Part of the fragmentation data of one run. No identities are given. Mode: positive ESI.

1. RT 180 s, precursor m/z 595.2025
59.063 ... 257
402.999 ... 71
411.856 ... 71
412.886 ... 1000
414.957 ... 143
454.889 ... 300
472.912 ... 306
474.797 ... 230
474.882 ... 536
490.904 ... 312

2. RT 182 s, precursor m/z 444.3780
57.071 ... 55
59.065 ... 97
88.109 ... 41
89.059 ... 41
89.068 ... 41
100.110 ... 29
121.062 ... 106
133.084 ... 50
165.087 ... 93
209.114 ... 35
217.967 ... 43
233.194 ... 37
261.979 ... 47
310.215 ... 375
315.183 ... 623
339.993 ... 107
427.304 ... 1000
427.339 ... 60
444.378 ... 847

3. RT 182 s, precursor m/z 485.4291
100.114 ... 1000
173.080 ... 303

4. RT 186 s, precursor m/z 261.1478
59.066 ... 39
98.975 ... 1000
99.981 ... 151
140.002 ... 119
140.960 ... 60
141.003 ... 298
141.035 ... 60
158.992 ... 380
159.039 ... 127
159.968 ... 254
159.995 ... 127
200.992 ... 285

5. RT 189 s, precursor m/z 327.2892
71.086 ... 13
77.038 ... 7
77.045 ... 9
80.980 ... 24
98.985 ... 354
109.098 ... 6
146.915 ... 6
151.044 ... 20
152.066 ... 89
153.071 ... 36
174.992 ... 220
215.024 ... 86
250.998 ... 254
251.046 ... 80
271.263 ... 26
327.290 ... 1000

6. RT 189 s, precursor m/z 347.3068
98.984 ... 251
174.984 ... 49
253.998 ... 176
255.267 ... 411
329.297 ... 1000
330.012 ... 601
347.303 ... 274

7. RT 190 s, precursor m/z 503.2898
309.204 ... 258
309.227 ... 44
383.242 ... 203
443.268 ... 1000

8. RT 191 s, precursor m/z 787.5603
309.210 ... 193
367.275 ... 21
383.246 ... 83
401.254 ... 55
443.262 ... 1000
475.288 ... 23
635.497 ... 67
653.480 ... 15
653.507 ... 47
695.507 ... 35
727.538 ... 316
787.560 ... 765

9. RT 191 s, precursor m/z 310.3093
88.115 ... 131
117.018 ... 113
124.106 ... 310
228.225 ... 1000
293.170 ... 716
293.212 ... 596

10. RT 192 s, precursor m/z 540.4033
88.115 ... 102
223.068 ... 54
327.287 ... 49
406.188 ... 37
420.220 ... 74
480.226 ... 1000

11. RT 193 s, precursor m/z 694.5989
349.075 ... 54
350.313 ... 248
351.300 ... 32
579.535 ... 1000
579.570 ... 90
677.501 ... 105
694.603 ... 91

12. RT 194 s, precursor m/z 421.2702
57.076 ... 25
113.001 ... 213
169.024 ... 867
256.967 ... 67
257.000 ... 221
314.015 ... 59
316.942 ... 45
338.973 ... 144
361.063 ... 79
383.239 ... 65
421.270 ... 1000

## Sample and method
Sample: method: QTOF positive mode; run type: standard; material: lipid standards
Project: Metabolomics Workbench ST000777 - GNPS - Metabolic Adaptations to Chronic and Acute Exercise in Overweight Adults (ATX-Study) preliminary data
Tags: Metabolomics Workbench, ST000777, MS analysis
Repository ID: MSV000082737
